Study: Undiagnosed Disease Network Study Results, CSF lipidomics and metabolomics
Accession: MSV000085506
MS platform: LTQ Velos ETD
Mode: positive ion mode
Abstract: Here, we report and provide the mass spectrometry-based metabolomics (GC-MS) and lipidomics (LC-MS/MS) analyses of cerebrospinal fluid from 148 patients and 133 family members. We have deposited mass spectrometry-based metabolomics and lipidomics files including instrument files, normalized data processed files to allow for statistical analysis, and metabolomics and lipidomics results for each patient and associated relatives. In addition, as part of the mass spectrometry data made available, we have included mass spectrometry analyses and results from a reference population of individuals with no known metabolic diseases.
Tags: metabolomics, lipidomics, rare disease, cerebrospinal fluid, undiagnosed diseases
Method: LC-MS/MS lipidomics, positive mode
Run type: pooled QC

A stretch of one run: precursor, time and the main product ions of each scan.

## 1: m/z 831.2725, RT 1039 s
771.598|1.000
772.830|0.288
770.813|0.255
812.873|0.244
813.652|0.197
746.221|0.194
814.724|0.132
773.484|0.125
384.981|0.124
756.712|0.108
183.998|0.106
731.602|0.098
534.692|0.093
550.258|0.087
713.610|0.082
576.106|0.079
686.434|0.069
768.583|0.067
673.592|0.066
711.622|0.064
577.211|0.064
726.542|0.063
613.346|0.062
646.660|0.061
614.589|0.057
513.357|0.054
474.314|0.053
693.959|0.053

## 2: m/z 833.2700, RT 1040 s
815.970|1.000
221.999|0.742
578.350|0.677
773.510|0.667
783.358|0.665
775.022|0.635
463.440|0.628
416.078|0.594
816.857|0.586
747.927|0.555
184.236|0.555
749.243|0.480
751.147|0.476
825.116|0.456
743.481|0.431
550.299|0.413
797.417|0.384
623.518|0.381
510.833|0.373
731.837|0.348
774.187|0.344
710.721|0.335
415.065|0.330
699.246|0.326
780.272|0.288
717.184|0.273
507.338|0.271
814.902|0.256

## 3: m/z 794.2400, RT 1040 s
745.186|1.000
507.248|0.300
505.203|0.217
506.334|0.202
759.195|0.200
744.080|0.173
373.061|0.091
735.467|0.089
431.167|0.087
449.117|0.083
447.019|0.082
709.161|0.081
282.997|0.068
742.535|0.067
433.069|0.064
523.194|0.064
432.094|0.064
357.279|0.055
758.278|0.053
356.206|0.053
300.054|0.048
375.096|0.048
676.609|0.047
430.302|0.046
446.026|0.045
521.285|0.042
343.052|0.039
448.096|0.038

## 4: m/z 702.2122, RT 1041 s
595.029|1.000
667.162|0.532
685.322|0.443
651.217|0.171
579.068|0.143
563.091|0.131
684.277|0.109
617.184|0.106
503.359|0.093
643.264|0.075
402.400|0.060
641.717|0.052
183.949|0.042
685.953|0.041
673.353|0.036
639.242|0.036
645.228|0.033
450.271|0.030
640.334|0.030
475.092|0.028
353.147|0.027
669.160|0.026
587.086|0.025
658.627|0.024
625.288|0.024
642.357|0.024
444.317|0.022
445.147|0.022

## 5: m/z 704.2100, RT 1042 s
597.159|1.000
669.232|0.618
184.130|0.318
686.910|0.244
695.436|0.196
648.541|0.164
596.401|0.160
687.816|0.147
581.006|0.128
645.616|0.128
653.272|0.116
598.173|0.109
595.040|0.099
644.462|0.096
619.604|0.091
668.081|0.087
362.442|0.071
225.060|0.071
565.181|0.068
676.549|0.068
658.623|0.067
696.369|0.064
355.792|0.060
371.324|0.056
321.201|0.052
667.054|0.049
481.047|0.047
520.870|0.046

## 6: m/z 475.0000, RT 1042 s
289.170|1.000
458.962|0.907
141.080|0.871
303.230|0.667
317.168|0.619
457.443|0.460
460.062|0.458
335.239|0.368
169.163|0.359
359.399|0.263
307.178|0.209
414.966|0.199
321.195|0.175
149.068|0.141
456.558|0.139
416.668|0.134
419.318|0.129
418.271|0.125
439.113|0.110
357.263|0.092
167.112|0.071
433.249|0.060
417.377|0.058
315.082|0.057
387.285|0.056
465.828|0.056
341.352|0.050
401.383|0.049

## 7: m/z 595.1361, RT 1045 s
402.985|1.000
401.984|0.384
400.987|0.367
163.060|0.210
370.927|0.189
497.210|0.174
393.971|0.172
119.931|0.155
186.050|0.155
155.075|0.151
484.719|0.149

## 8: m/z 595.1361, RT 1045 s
563.108|1.000
475.085|0.427
491.162|0.347
579.067|0.326
490.131|0.224
341.169|0.140
401.070|0.111
577.684|0.110
492.178|0.083
403.125|0.080
586.003|0.073
537.801|0.069
489.111|0.067
402.183|0.060
576.596|0.056
534.763|0.053
535.794|0.051
537.083|0.049
507.118|0.030
587.149|0.028
493.338|0.027
589.426|0.027
539.310|0.026
405.036|0.023

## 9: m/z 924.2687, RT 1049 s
355.070|1.000
341.018|0.553
281.051|0.354
285.009|0.246
359.028|0.231
266.999|0.228
299.062|0.136
223.064|0.130
429.089|0.111
149.045|0.103
225.043|0.085
147.066|0.073
221.085|0.045
207.032|0.042
415.035|0.042
371.100|0.040
326.963|0.027

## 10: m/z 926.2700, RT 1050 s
355.070|1.000
357.067|0.551
356.069|0.488
341.018|0.485
281.051|0.421
343.015|0.310
266.999|0.294
285.009|0.277
359.029|0.226
149.045|0.203
342.017|0.197
223.064|0.167
282.051|0.148
225.043|0.141
299.063|0.130
429.091|0.121
287.006|0.095
283.048|0.095
360.033|0.095
147.066|0.089
286.008|0.089
361.025|0.087
431.090|0.086
268.995|0.076
268.000|0.064
301.057|0.057
457.943|0.050
166.058|0.048

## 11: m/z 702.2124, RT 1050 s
594.976|1.000
667.211|0.629
684.881|0.368
685.666|0.314
651.211|0.302
503.348|0.231
184.064|0.156
644.312|0.153
598.997|0.137
579.137|0.129
563.092|0.127
645.176|0.104
349.124|0.100
680.857|0.084
447.519|0.079
672.365|0.078
227.189|0.074
432.174|0.071
413.398|0.065
493.361|0.065
570.386|0.064
593.447|0.064
692.909|0.055
615.661|0.050
664.055|0.048
400.297|0.048
309.131|0.047
411.112|0.047

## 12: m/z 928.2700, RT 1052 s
893.074|1.000
431.080|0.303
430.095|0.183
357.077|0.172
432.052|0.142
433.057|0.134
356.079|0.130
429.086|0.126
355.071|0.118
447.107|0.069
372.172|0.062
373.086|0.061
358.125|0.061
891.536|0.056
371.135|0.051
343.008|0.044
505.128|0.042
359.088|0.041
446.110|0.039
445.076|0.039
281.059|0.038
449.126|0.032
654.198|0.031
521.184|0.029
507.156|0.028
269.006|0.028
374.029|0.028
342.034|0.027

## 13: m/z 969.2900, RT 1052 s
850.359|1.000
740.885|0.990
951.775|0.854
909.616|0.767
747.250|0.698
741.541|0.696
851.365|0.617
525.029|0.597
826.381|0.569
891.782|0.484
911.378|0.465
883.628|0.437
884.693|0.384
825.583|0.355
830.681|0.342
614.182|0.319
936.902|0.310
938.339|0.193
449.135|0.168
524.277|0.163
558.246|0.150
834.799|0.120
931.418|0.117
913.209|0.070

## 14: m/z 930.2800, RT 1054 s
895.115|1.000

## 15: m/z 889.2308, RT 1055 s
804.637|1.000
429.159|0.324
354.993|0.281
740.691|0.195
829.565|0.129
838.595|0.121
341.070|0.096
803.624|0.079
871.287|0.069
857.674|0.068
706.534|0.064
871.983|0.059
503.011|0.055
830.716|0.055
859.217|0.055
831.331|0.053
842.836|0.053
281.315|0.048
872.991|0.039
448.652|0.039
828.572|0.038
793.526|0.035
847.021|0.033
659.446|0.032
442.940|0.032
833.709|0.031
745.854|0.031
713.477|0.029

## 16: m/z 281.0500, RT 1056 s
207.054|1.000
206.063|0.726
267.088|0.581
263.282|0.457
205.042|0.360
264.227|0.253
150.059|0.166
255.990|0.161
93.029|0.128
155.115|0.126
235.222|0.097
268.157|0.077
137.123|0.077
265.850|0.071
246.217|0.067
245.260|0.062
151.060|0.058
239.169|0.054
72.920|0.048
115.013|0.043
221.168|0.040
182.052|0.037
194.217|0.033
193.245|0.030
222.965|0.029
133.148|0.027

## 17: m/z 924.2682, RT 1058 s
355.070|1.000
341.017|0.512
281.051|0.375
285.009|0.298
266.998|0.260
359.028|0.241
299.061|0.155
223.063|0.138
149.045|0.134
429.090|0.116
225.043|0.094
147.065|0.075
221.084|0.058
371.099|0.055
415.035|0.050
207.032|0.045
247.300|0.027
426.887|0.024
258.005|0.023
775.542|0.022
834.664|0.022
416.420|0.022
287.896|0.021

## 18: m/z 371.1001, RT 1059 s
285.009|1.000
266.999|0.962
355.070|0.520
281.051|0.182
149.045|0.094
299.062|0.058
339.038|0.044
268.978|0.034

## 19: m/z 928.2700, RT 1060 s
893.221|1.000
431.082|0.407
892.573|0.405
432.037|0.187
433.052|0.172
357.120|0.163
430.075|0.159
429.109|0.153
355.071|0.138
447.196|0.123
356.105|0.092
448.223|0.089
371.159|0.086
373.148|0.085
358.161|0.085
891.578|0.061
505.156|0.058
359.227|0.056
372.362|0.054
344.067|0.049
281.153|0.047
340.991|0.045
283.124|0.044
449.153|0.044
446.153|0.044
343.130|0.043
445.112|0.034
523.279|0.033

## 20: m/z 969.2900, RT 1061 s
920.406|1.000
884.767|0.931
429.163|0.566
895.619|0.405
826.702|0.375
651.462|0.336
908.784|0.321
639.350|0.318
950.702|0.231
597.190|0.192
503.281|0.166
862.264|0.163
539.740|0.160
833.686|0.154
953.006|0.129
841.915|0.127
889.122|0.124
954.449|0.097
445.272|0.071
747.284|0.058

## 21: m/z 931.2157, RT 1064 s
896.211|1.000

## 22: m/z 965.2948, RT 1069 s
950.987|1.000
880.452|0.710
948.897|0.631
906.643|0.553
947.729|0.526
879.531|0.505
947.064|0.441
904.447|0.438
907.606|0.432
928.605|0.366
920.904|0.333
914.751|0.318
905.520|0.266
778.694|0.254
927.640|0.246
926.520|0.244
922.066|0.227
832.410|0.225
779.976|0.209
902.272|0.205
929.540|0.199
720.468|0.180
845.926|0.179
789.236|0.163
881.225|0.154
847.382|0.153
627.395|0.145
933.912|0.138

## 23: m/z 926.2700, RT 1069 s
891.150|1.000
429.049|0.371
890.252|0.326
355.015|0.294
431.099|0.266
430.124|0.228
357.028|0.118
356.043|0.111
371.106|0.108
503.152|0.089
445.087|0.083
373.095|0.083
372.166|0.082
579.004|0.079
343.235|0.069
521.052|0.067
447.177|0.065
281.103|0.064
841.213|0.061
505.010|0.058
267.245|0.056
652.399|0.049
651.127|0.046
875.209|0.045
504.106|0.044
867.404|0.042
341.064|0.037
653.138|0.036

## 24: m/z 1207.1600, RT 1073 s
1147.295|1.000
1164.873|0.712
1123.452|0.704
1122.668|0.670
1162.900|0.626
1091.409|0.553
1144.526|0.521
1169.661|0.474
1149.391|0.473
1063.545|0.418
872.637|0.371
858.626|0.365
1180.199|0.326
1164.134|0.266
1189.359|0.264
1018.142|0.259
1015.801|0.257
1185.102|0.253
942.873|0.234
1121.525|0.214
1171.323|0.213
1072.738|0.209
881.493|0.191
810.369|0.186
905.631|0.184
1037.519|0.180
878.540|0.178
760.113|0.178

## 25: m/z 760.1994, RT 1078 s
355.070|1.000
281.051|0.533
223.064|0.425
299.062|0.241
285.009|0.187
266.999|0.184
341.018|0.181
225.043|0.118
429.088|0.118
359.028|0.080
207.032|0.078
371.101|0.057
297.082|0.044
149.045|0.037
415.036|0.020

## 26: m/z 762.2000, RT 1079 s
355.070|1.000
357.068|0.896
281.051|0.743
223.064|0.716
356.070|0.567
283.048|0.361
299.061|0.310
266.999|0.283
282.051|0.266
285.009|0.242
225.047|0.215
341.016|0.204
301.058|0.164
343.016|0.164
224.064|0.163
207.032|0.152
431.087|0.129
300.061|0.112
286.010|0.104
342.018|0.098
268.996|0.096
267.999|0.094
287.007|0.093
359.029|0.086
429.088|0.081
361.025|0.067
430.089|0.067
184.073|0.065

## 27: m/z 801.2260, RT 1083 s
741.555|1.000
742.611|0.606
740.852|0.396
783.570|0.391
715.932|0.384
738.416|0.318
639.197|0.278
782.844|0.245
682.596|0.232
548.392|0.200
712.603|0.185
695.619|0.171
769.984|0.169
772.498|0.159
576.521|0.149
745.480|0.148
478.420|0.141
459.260|0.139
531.079|0.132
479.419|0.125
296.089|0.121
719.244|0.108
713.220|0.108
617.548|0.107
575.495|0.106
743.516|0.104
736.489|0.104
625.299|0.101

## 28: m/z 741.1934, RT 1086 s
221.084|1.000
149.045|0.719
460.951|0.500
162.956|0.428
147.066|0.415
341.018|0.330
225.043|0.259
239.095|0.239
475.003|0.220
400.985|0.207
682.458|0.207
184.073|0.206
146.982|0.186
281.051|0.182
207.033|0.153
326.968|0.132
359.027|0.131
355.072|0.115
299.061|0.112
285.011|0.081
415.038|0.079
600.507|0.074
557.453|0.070
558.453|0.070
267.000|0.061
167.055|0.048
588.715|0.047
450.009|0.042

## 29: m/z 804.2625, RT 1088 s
355.071|1.000
444.217|0.716
682.450|0.639
281.051|0.610
502.499|0.522
341.017|0.475
520.506|0.421
745.445|0.395
359.026|0.379
184.072|0.379
146.982|0.371
285.015|0.340
523.473|0.319
744.486|0.301
621.479|0.288
478.330|0.242
280.264|0.214
299.061|0.207
445.225|0.191
450.299|0.177
503.290|0.158
217.141|0.147
339.333|0.142
319.747|0.138
241.749|0.131
752.174|0.130
463.234|0.130
223.063|0.127

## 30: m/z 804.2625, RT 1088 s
741.165|1.000
503.097|0.830
429.084|0.358
281.027|0.175
445.192|0.165
355.054|0.155
745.503|0.146
371.043|0.143
519.178|0.110
744.595|0.077
725.135|0.072
739.972|0.061
341.000|0.052
769.157|0.050
786.549|0.032
785.568|0.028
576.352|0.027
298.966|0.021
